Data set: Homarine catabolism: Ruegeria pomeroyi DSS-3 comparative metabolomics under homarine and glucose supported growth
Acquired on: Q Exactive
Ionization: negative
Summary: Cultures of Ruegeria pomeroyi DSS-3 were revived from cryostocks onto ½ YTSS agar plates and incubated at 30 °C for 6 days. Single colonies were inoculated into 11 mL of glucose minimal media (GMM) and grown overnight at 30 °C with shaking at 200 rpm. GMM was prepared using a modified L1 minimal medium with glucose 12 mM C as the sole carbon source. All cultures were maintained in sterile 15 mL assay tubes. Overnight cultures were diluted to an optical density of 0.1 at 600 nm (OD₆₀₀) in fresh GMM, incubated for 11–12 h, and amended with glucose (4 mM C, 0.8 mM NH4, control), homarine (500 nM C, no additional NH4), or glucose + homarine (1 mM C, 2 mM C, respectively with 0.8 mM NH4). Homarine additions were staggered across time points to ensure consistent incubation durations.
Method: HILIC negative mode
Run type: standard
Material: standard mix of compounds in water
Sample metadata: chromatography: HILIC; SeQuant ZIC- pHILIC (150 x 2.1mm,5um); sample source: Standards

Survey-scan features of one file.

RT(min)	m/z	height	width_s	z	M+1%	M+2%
8.70	61.987	2.3e6	10	-	-	-
8.70	150.041	2.1e6	16	1	6	-
8.70	194.905	7.3e5	120	-	-	-
8.78	455.097	1.3e6	41	-	-	-
8.78	96.976	7.9e5	13	-	-	-
8.83	80.964	6.0e5	17	-	-	-
8.84	391.571	1.1e6	38	2	33	-
8.84	784.150	1.1e6	24	1	32	10
8.84	227.045	7.7e5	41	-	-	-
8.87	96.976	7.7e5	5	-	-	-
8.89	109.040	7.0e5	24	-	-	-
8.90	75.008	1.1e6	16	-	-	-
8.98	61.987	2.2e6	16	-	-	-
8.99	83.024	9.8e5	19	-	-	-
9.03	106.040	3.9e6	6	1	6	-
9.03	107.035	1.5e6	5	-	-	-
9.03	132.056	1.0e6	5	-	-	-
9.03	154.017	5.4e5	4	-	-	-
9.03	121.051	5.1e5	4	-	-	-
9.03	145.051	4.8e5	5	-	-	-
9.06	135.029	1.2e7	20	-	-	-
9.06	96.976	7.8e5	6	-	-	-
9.07	356.120	5.4e5	21	1	18	-
9.10	106.040	2.3e6	4	-	-	-
9.13	96.976	8.5e5	7	-	-	-
9.20	106.040	3.2e6	37	-	-	-
9.20	107.035	9.6e5	12	-	-	-
9.21	75.007	1.0e6	4	-	-	-
9.23	61.987	2.1e6	4	-	-	-
9.26	109.040	7.0e5	22	-	-	-
9.30	96.976	8.5e5	16	-	-	-
9.37	75.008	9.8e5	10	-	-	-
9.38	124.006	1.2e7	18	1	3	1
9.38	282.084	3.2e6	18	1	11	-
9.38	61.987	2.2e6	13	-	-	-
9.38	83.024	9.8e5	28	-	-	-
9.43	160.061	6.3e6	15	1	7	-
9.43	297.972	5.9e5	19	-	-	-
9.43	126.002	5.4e5	16	-	-	-
9.44	142.050	1.2e6	16	-	-	-
9.44	116.071	4.7e5	16	-	-	-
9.49	132.056	6.8e5	7	1	7	-
9.50	96.976	8.6e5	9	-	-	-
9.52	140.958	6.4e5	5	-	-	-
9.55	79.956	7.2e5	16	-	-	-
9.55	138.952	5.4e5	5	-	-	-
9.56	344.040	4.3e6	15	1	12	-
9.56	139.960	3.2e6	14	1	2	-
9.56	61.987	2.0e6	9	-	-	-
9.56	280.929	1.1e6	12	1	5	19
9.58	171.932	7.5e5	14	-	-	-
9.58	61.017	5.2e5	5	-	-	-
9.59	61.017	5.7e5	4	-	-	-
9.62	239.115	2.6e6	20	1	12	-
9.70	83.024	9.3e5	13	-	-	-
9.79	141.066	3.7e6	13	1	8	-
9.92	96.976	8.3e5	25	-	-	-
9.92	262.093	7.4e5	19	1	13	-
9.97	257.034	5.8e5	14	-	-	-
10.00	106.040	2.8e6	10	-	-	-
10.02	80.964	6.5e5	53	-	-	-
10.06	80.964	6.8e5	88	-	-	-
10.08	75.008	9.7e5	27	-	-	-
10.14	106.040	4.2e6	11	1	6	-
10.14	107.035	1.1e6	21	-	-	-
10.14	81.045	8.7e5	6	-	-	-
10.14	132.056	7.4e5	21	-	-	-
10.17	195.050	1.3e7	29	1	6	1
10.17	253.093	4.0e6	15	1	10	2
10.23	76.969	2.8e6	611	-	-	-
10.25	96.976	8.6e5	24	-	-	-
10.26	154.017	1.1e7	20	1	3	1
10.26	106.040	2.1e6	5	-	-	-
10.26	81.045	7.4e5	10	-	-	-
10.38	106.040	2.6e6	11	-	-	-
10.38	83.024	1.1e6	17	-	-	-
10.40	61.987	2.1e6	12	-	-	-
10.49	61.987	1.9e6	7	-	-	-
10.49	96.976	9.2e5	9	-	-	-
10.57	181.071	8.2e6	13	1	6	1
10.58	61.987	2.0e6	4	-	-	-
10.60	81.045	6.8e5	7	1	7	-
10.62	75.008	8.4e5	18	-	-	-
10.72	81.045	6.6e5	4	-	-	-
10.74	346.056	1.2e6	30	-	-	-
10.75	146.045	1.4e6	28	-	-	-
10.80	106.040	3.4e6	7	-	-	-
10.80	61.987	2.2e6	15	-	-	-
10.80	107.035	9.8e5	8	-	-	-
10.80	132.056	7.0e5	8	-	-	-
10.82	188.056	9.3e6	30	1	8	1
10.82	96.976	9.3e5	20	-	-	-
10.82	128.034	5.7e5	31	-	-	-
10.83	75.008	7.9e5	4	-	-	-
10.87	81.045	6.6e5	15	-	-	-
10.91	61.987	3.6e6	6	-	-	-
10.97	75.008	7.6e5	13	-	-	-
11.01	88.039	5.5e5	28	-	-	-
11.02	662.102	1.4e6	29	-	-	-
11.04	96.976	8.0e5	6	-	-	-
11.05	118.050	5.8e5	13	-	-	-
11.07	95.979	1.4e6	402	-	-	-
11.10	75.008	7.0e5	51	-	-	-
11.11	61.017	4.7e5	8	-	-	-
11.21	94.979	2.4e7	612	1	0	4
11.21	152.001	1.1e6	28	1	5	5
11.21	174.954	6.5e5	149	-	-	-
11.24	125.017	6.4e5	7	-	-	-
11.30	125.017	7.4e5	4	1	6	5
11.38	225.099	2.3e6	25	1	11	-
11.49	109.040	8.7e5	5	1	7	-
11.50	61.987	1.7e6	5	-	-	-
11.63	61.987	2.2e6	9	-	-	-
11.70	160.061	1.4e6	29	1	7	-
11.71	138.022	2.3e6	25	1	4	5
11.73	61.987	2.0e6	11	-	-	-
11.76	156.029	1.3e6	32	1	9	-
11.76	174.040	6.4e5	32	1	8	-
11.80	81.045	6.9e5	53	1	8	-
11.87	96.976	9.0e5	28	-	-	-
11.94	129.018	2.6e6	35	-	-	-
11.96	85.028	1.1e6	35	-	-	-
11.97	172.957	8.7e6	194	-	-	-
11.99	310.902	7.8e5	67	-	-	-
11.99	292.892	5.2e5	66	-	-	-
12.01	171.006	9.4e5	25	-	-	-
12.07	232.924	1.6e6	141	-	-	-
12.07	173.957	9.8e5	186	-	-	-
12.09	96.976	8.4e5	10	-	-	-
12.10	154.946	3.1e6	194	-	-	-
12.17	61.017	4.7e5	7	-	-	-
12.20	167.996	2.4e6	33	-	-	-
12.20	61.987	2.2e6	15	-	-	-
12.20	606.074	1.4e6	19	1	21	7
12.25	96.976	7.5e5	3	-	-	-
12.28	61.987	2.1e6	6	-	-	-
12.32	96.976	7.1e5	50	-	-	-
12.47	81.045	6.2e5	16	-	-	-
12.48	243.018	3.6e6	37	-	-	-
12.50	61.987	2.1e6	12	-	-	-
12.60	133.013	4.9e5	42	-	-	-
12.61	61.987	2.1e6	7	-	-	-
12.65	229.012	6.2e5	19	-	-	-
12.70	81.045	5.7e5	16	-	-	-
12.71	341.109	2.5e6	14	1	14	3
12.73	259.022	1.1e6	18	-	-	-
12.81	81.045	6.1e5	7	-	-	-
12.99	188.944	2.0e6	35	1	4	6
13.01	186.947	6.1e6	35	-	-	-
13.01	150.970	1.7e6	35	-	-	-
13.07	81.045	5.8e5	19	-	-	-
13.09	565.047	1.5e6	17	1	18	-
13.09	80.964	5.1e5	27	-	-	-
13.21	81.045	5.5e5	19	-	-	-
13.22	61.987	1.8e6	14	-	-	-
13.42	362.051	7.5e5	17	1	11	-
13.47	80.964	5.0e5	11	-	-	-
13.52	259.022	9.3e5	18	1	9	-
13.57	109.040	1.1e6	9	-	-	-
13.57	81.045	6.3e5	35	-	-	-
13.63	742.068	5.4e5	18	1	33	-
13.68	95.979	5.5e5	59	-	-	-
13.84	140.965	7.2e5	23	-	-	-
13.88	80.964	5.8e5	64	-	-	-
13.90	106.040	4.5e6	12	-	-	-
13.90	107.035	1.6e6	5	-	-	-
13.90	83.024	1.1e6	9	-	-	-
13.90	109.040	1.0e6	33	-	-	-
13.90	132.056	9.7e5	18	1	8	-
13.90	91.029	8.0e5	7	-	-	-
13.90	145.051	7.1e5	8	-	-	-
13.90	75.008	5.3e5	116	-	-	-
13.93	61.995	5.3e6	1491	-	-	-
13.94	62.996	4.3e6	1491	-	-	-
13.98	138.970	1.5e7	24	-	-	-
13.98	79.956	8.8e5	24	-	-	-
13.98	76.969	7.1e5	8	-	-	-
13.98	689.088	5.1e5	16	1	24	-
14.04	194.927	4.4e6	27	-	-	-
14.06	76.969	7.7e5	14	-	-	-
14.13	81.045	5.7e5	11	-	-	-
14.15	191.019	6.9e6	15	1	7	-
14.15	61.987	1.1e6	8	-	-	-
14.15	111.008	5.5e5	15	-	-	-
14.18	96.959	3.4e7	31	-	-	-
14.18	98.955	1.6e6	31	-	-	-
14.18	174.937	1.6e6	14	-	-	-
14.26	166.965	1.2e6	14	1	4	5
14.35	81.045	5.1e5	24	-	-	-
14.38	76.969	8.1e5	67	-	-	-
14.39	109.040	7.6e5	15	-	-	-
14.44	61.987	1.3e6	33	-	-	-
14.44	154.946	6.7e5	142	-	-	-
14.46	116.927	6.4e5	16	-	-	-
14.51	172.957	2.0e6	156	-	-	-
14.59	116.927	6.7e5	6	-	-	-
14.66	80.964	5.1e5	35	-	-	-
14.71	109.040	7.8e5	18	1	7	-
14.73	116.927	8.0e5	15	-	-	-
15.00	90.970	4.8e5	38	-	-	-
